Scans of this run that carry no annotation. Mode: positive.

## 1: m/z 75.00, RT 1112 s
mz  I
51.0225  28
52.0276  35
53.0015  140
53.0374  63
55.0525  50
56.0482  22
57.0709  74
58.0281  23
59.0501  999
60.0487  71
60.0819  41
61.0283  75
61.0432  37
63.9980  23
65.0372  23
67.0513  55
69.0436  299
70.0656  89
72.0444  81
72.0787  82
73.0633  37

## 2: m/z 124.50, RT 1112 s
mz  I
51.0224  64
55.0537  69
58.0658  540
59.0496  212
59.0733  202
65.0398  297
67.0559  78
70.0677  61
72.0823  136
73.0661  224
77.0407  121
79.0570  102
91.0546  164
93.0610  132
106.0704  62
107.0786  83
111.0967  64
114.0930  109
118.0872  999
119.0881  95
121.0302  221
122.0976  141

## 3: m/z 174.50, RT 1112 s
mz  I
73.0636  229
89.0598  138
107.0786  140
117.0570  124
125.0914  155
130.0685  205
132.0779  148
133.0638  140
133.0989  168
135.0427  299
135.0994  299
143.0773  120
149.0228  625
151.1012  119
157.0872  257
158.0923  213
158.1511  999
162.1069  203
163.0382  155
163.1186  226
164.1379  137
170.0984  200

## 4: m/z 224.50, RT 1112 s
mz  I
73.0639  197
91.0538  190
109.1024  165
117.0711  148
119.0867  199
129.0675  214
131.0901  160
145.1003  290
147.0823  175
149.0239  984
158.0281  171
159.0682  238
165.0579  164
173.0799  164
189.1659  142
203.1430  277
205.1594  999
206.1632  140
207.1728  171
217.1103  184
219.1699  216
220.1846  380

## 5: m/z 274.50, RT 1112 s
mz  I
57.0697  37
81.0676  28
95.0833  21
119.0862  23
121.0294  34
133.0997  30
135.1181  21
147.1179  23
149.0236  999
150.0273  130
151.1118  25
175.1449  22
201.0481  24
205.0845  80
241.1985  26
251.1989  22
256.3000  88
257.3023  26
259.2072  26
269.2151  23
270.2795  29
270.3161  73

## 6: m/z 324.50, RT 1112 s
mz  I
91.0539  224
112.8942  279
119.0847  167
147.0798  755
163.0757  335
212.2352  163
245.2273  176
263.2350  164
279.2336  174
291.2444  410
295.2185  202
297.2398  264
301.1405  252
303.2297  339
304.2983  999
305.3019  229
313.2316  281
316.2567  180
317.1139  292
317.2100  429
320.2945  166
321.2363  295

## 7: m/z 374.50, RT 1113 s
mz  I
85.0287  309
129.0592  175
130.0500  177
133.0867  151
147.0767  170
149.0235  567
163.0739  999
195.1218  149
266.9995  170
303.2303  155
305.2471  158
335.2789  656
336.2823  156
341.2654  262
349.2976  156
351.2600  191
355.0700  280
359.1936  206
361.2306  159
363.2489  146
365.1384  326
367.2216  150

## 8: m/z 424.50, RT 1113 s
mz  I
71.0856  103
85.0288  153
121.1014  117
139.1130  264
185.1183  999
186.1227  136
203.1288  108
279.2322  322
297.2436  154
315.2562  168
391.2895  101
400.3442  938
401.3447  491
402.3476  155
407.2794  221
408.2931  187
409.3006  142
410.2985  137
411.2951  142
415.2827  104
417.2622  158
417.3323  86

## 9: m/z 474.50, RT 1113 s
mz  I
147.0658  443
207.0312  256
221.0842  267
279.2322  558
341.0183  999
343.0185  304
417.2993  385
429.0931  632
431.3508  278
443.3111  286
445.1185  782
446.1209  311
447.1172  351
447.3438  279
451.3039  469
457.2834  270
461.3044  751
463.3353  447
464.3130  749
465.3353  695
467.2745  595
471.2556  311

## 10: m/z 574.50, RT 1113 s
mz  I
133.0873  178
277.2185  237
341.3059  428
447.2614  160
512.4158  197
517.3922  144
533.3914  178
551.3768  152
553.3181  999
554.3176  434
555.3456  315
557.3655  176
559.3834  681
560.3902  252
561.3226  272
563.3368  190
564.3403  183
565.3223  384
567.3102  194
569.3118  168
571.3373  519
572.3518  191

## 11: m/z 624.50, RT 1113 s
mz  I
133.0878  102
281.0554  79
341.3050  223
355.0721  298
356.0764  102
546.3366  74
556.4562  79
583.3311  142
601.3249  102
603.4116  224
604.4237  132
607.3793  78
609.3456  143
610.1865  345
611.1837  255
612.1870  237
613.1840  82
616.1791  142
620.4404  999
621.3462  81
621.4459  427
622.4556  177

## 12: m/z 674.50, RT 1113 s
mz  I
133.0856  69
277.2155  52
341.0157  56
429.0880  93
431.1005  51
546.3337  47
600.4662  85
616.1820  81
647.4316  168
648.4388  67
651.3928  56
653.4193  50
659.3848  58
660.3951  47
662.3011  60
663.4396  49
664.4597  999
665.4651  542
666.4692  107
668.4071  65
671.4625  59
672.4313  60

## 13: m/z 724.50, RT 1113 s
mz  I
546.3329  60
644.4958  91
691.4676  77
692.4635  58
701.3651  97
702.3966  46
703.3940  63
705.4177  49
707.3981  83
708.4846  999
709.4198  77
709.4881  345
710.4297  56
710.4941  142
711.3879  76
712.3760  66
713.4540  73
715.3491  47
717.3708  64
718.5276  59
722.4110  47
722.4799  54

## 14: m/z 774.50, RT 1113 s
mz  I
688.5300  131
752.3128  121
752.5066  999
753.4667  240
753.5220  218
754.5301  120
755.3903  131
755.4832  138
758.2160  350
759.2276  310
760.2197  321
761.0552  102
761.2114  196
761.4088  102
763.4323  183
765.3320  121
767.0260  126
767.4969  156
768.4147  126
769.3057  103
769.5352  104
771.1378  127

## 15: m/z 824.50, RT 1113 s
mz  I
546.3300  377
548.3412  192
669.1503  189
732.5499  499
794.3901  232
801.4634  274
803.4926  235
805.5944  207
809.4862  300
810.4556  353
811.4230  312
811.4609  183
811.5203  721
812.5392  446
815.5067  222
815.5698  183
817.4554  999
818.4069  262
818.4568  210
818.5381  251
819.5000  340
820.4677  498

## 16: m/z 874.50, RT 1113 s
mz  I
546.3386  852
548.3101  351
674.4278  367
738.3444  322
754.4370  345
776.5660  950
824.3531  341
845.4503  320
850.5941  645
851.4389  458
855.5222  417
857.4345  393
857.5634  368
861.4911  999
862.5139  627
862.6018  954
863.6098  718
864.4230  323
865.4485  416
870.5085  465
871.3907  677
872.5643  491

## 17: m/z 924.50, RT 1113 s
mz  I
546.3330  646
618.4617  565
623.3230  265
676.4053  496
694.4032  336
696.3594  260
794.3277  359
810.3030  343
870.2667  291
904.4426  296
905.4707  618
905.6327  296
906.7281  296
907.2758  999
911.5313  683
913.6047  382
915.4847  385
916.5289  492
918.4150  383
920.4429  341
921.5758  299
922.0070  838

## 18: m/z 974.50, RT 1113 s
mz  I
546.3356  999
547.3201  475
692.3811  303
908.1618  276
951.5007  550
953.5549  495
954.2706  283
955.3284  572
955.5010  354
956.1780  319
956.4924  354
960.1512  357
961.6429  320
962.1268  340
962.1667  322
964.5107  285
965.4583  286
965.6151  303
970.4892  286
970.6195  323
971.6686  286
972.6564  378

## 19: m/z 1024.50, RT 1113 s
mz  I
531.3617  213
546.3344  999
930.2047  320
946.1560  302
1000.4523  332
1001.4353  626
1001.6129  272
1003.5916  234
1004.5432  350
1005.4665  412
1006.6277  906
1007.6387  430
1008.6174  295
1009.5383  312
1010.6893  351
1012.4655  234
1013.4984  391
1014.4699  313
1015.6263  274
1017.9499  274
1018.3825  470
1018.7059  313

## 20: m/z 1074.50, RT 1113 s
mz  I
260.7614  273
546.3297  872
547.3403  296
1051.6045  437
1051.6849  382
1053.3235  851
1055.3970  656
1056.5328  248
1057.7051  770
1058.2954  331
1059.5402  274
1061.5638  999
1062.6040  384
1064.6212  275
1067.2217  550
1067.6740  495
1068.5540  499
1068.7632  416
1069.5944  495
1069.7382  333
1070.4929  330
1071.6091  497

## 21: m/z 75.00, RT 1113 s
mz  I
50.0178  23
53.0020  235
53.0397  36
54.0044  32
55.0550  32
56.0511  28
57.0607  57
58.0309  34
59.0487  999
60.0515  102
60.0803  47
61.0263  38
61.0383  34
65.0383  26
68.0460  27
69.0418  200
70.0669  73
72.0453  28
72.0793  92
73.0633  37

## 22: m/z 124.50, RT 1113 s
mz  I
57.0344  52
58.0655  212
59.0495  362
59.0727  125
65.0372  166
72.0818  93
73.0653  259
77.0372  116
79.0554  69
89.0607  136
91.0507  77
100.0764  54
103.0576  46
107.0687  47
108.0800  72
109.0119  63
114.0931  123
118.0871  999
119.0859  67
120.0783  63
121.0276  95
122.0945  133

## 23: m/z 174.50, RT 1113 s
mz  I
55.0539  112
73.0648  310
77.0389  166
79.0541  125
91.0544  146
93.0701  141
128.0605  121
131.0810  159
132.0834  145
133.0646  131
135.0438  382
135.0983  202
141.0695  182
149.0244  460
152.1442  115
157.0884  134
158.0965  232
158.1529  999
162.1127  314
163.0406  205
163.1219  195
170.0942  191

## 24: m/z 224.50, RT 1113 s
mz  I
57.0685  114
67.0544  116
69.0687  130
73.0636  137
91.0521  221
93.0679  148
129.0696  209
133.1018  159
141.0005  126
145.1009  157
149.0245  756
151.1057  114
159.0649  291
171.1165  142
177.0555  177
177.1276  124
205.1582  999
206.1603  182
207.1694  156
217.1096  193
219.1740  174
220.1809  351

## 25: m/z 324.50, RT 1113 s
mz  I
91.0534  175
112.8963  201
119.0858  224
133.0993  215
147.0813  604
151.1009  247
163.0759  344
212.2356  142
251.1022  175
263.2387  209
291.2467  361
295.2343  211
297.2437  255
303.2331  291
304.3023  999
305.2440  165
305.3037  190
313.2383  404
315.2404  148
317.1143  174
317.2119  258
321.2451  210

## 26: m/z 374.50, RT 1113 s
mz  I
85.0289  257
105.0323  112
129.0567  151
130.0489  118
147.0763  177
149.0242  542
163.0751  999
167.0354  111
266.9986  149
303.2269  114
335.2762  365
341.2650  261
350.2791  126
351.2510  136
351.2942  110
353.1882  136
354.3337  156
355.0714  172
359.2047  114
361.2467  111
365.1370  247
365.2676  115

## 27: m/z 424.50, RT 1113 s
mz  I
85.0268  136
221.1526  62
279.2302  196
377.2969  82
391.2895  89
400.3399  999
401.2141  66
401.3428  450
402.3454  110
403.3069  101
405.2823  59
407.2764  211
408.2833  140
409.2926  122
410.2965  172
411.2979  79
412.3224  92
414.2930  60
415.3015  58
417.2576  71
419.3114  70
421.2407  88

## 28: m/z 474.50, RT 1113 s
mz  I
133.0846  351
147.0672  419
249.1837  418
279.2325  608
341.0183  999
401.3128  359
429.0907  641
430.0920  373
431.3489  438
445.1212  845
446.1192  396
447.1193  396
447.3495  380
451.3539  338
459.2854  545
461.3033  718
462.3005  398
463.3410  559
464.3145  870
465.3268  881
467.2818  737
471.3373  379

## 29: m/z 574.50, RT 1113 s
mz  I
133.0881  138
277.2183  169
341.3077  284
539.3749  147
553.3176  999
554.3221  357
555.3263  195
555.3644  140
556.3454  199
559.2926  153
559.3810  625
560.3157  161
560.3889  300
561.3157  221
562.3317  171
563.3412  290
565.3357  277
566.3275  148
567.3533  132
569.3013  154
571.3422  429
572.3417  213

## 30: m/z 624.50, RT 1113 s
mz  I
221.0842  101
341.3058  292
342.3055  85
355.0730  290
356.0746  109
546.3338  125
556.4476  78
583.3202  190
601.3420  97
603.4006  270
604.4136  120
605.3528  95
610.1871  551
611.1868  330
612.1747  218
613.1818  108
616.1742  136
617.1801  87
620.4364  999
621.3690  110
621.4421  382
622.4460  129

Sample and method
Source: Homo sapiens
Instrument: TripleTOF 5600+
Study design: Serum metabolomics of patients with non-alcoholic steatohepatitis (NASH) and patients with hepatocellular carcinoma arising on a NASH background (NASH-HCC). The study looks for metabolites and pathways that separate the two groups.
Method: SWATH positive mode
Material: serum
Clinical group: NASH with hepatocellular carcinoma
Title: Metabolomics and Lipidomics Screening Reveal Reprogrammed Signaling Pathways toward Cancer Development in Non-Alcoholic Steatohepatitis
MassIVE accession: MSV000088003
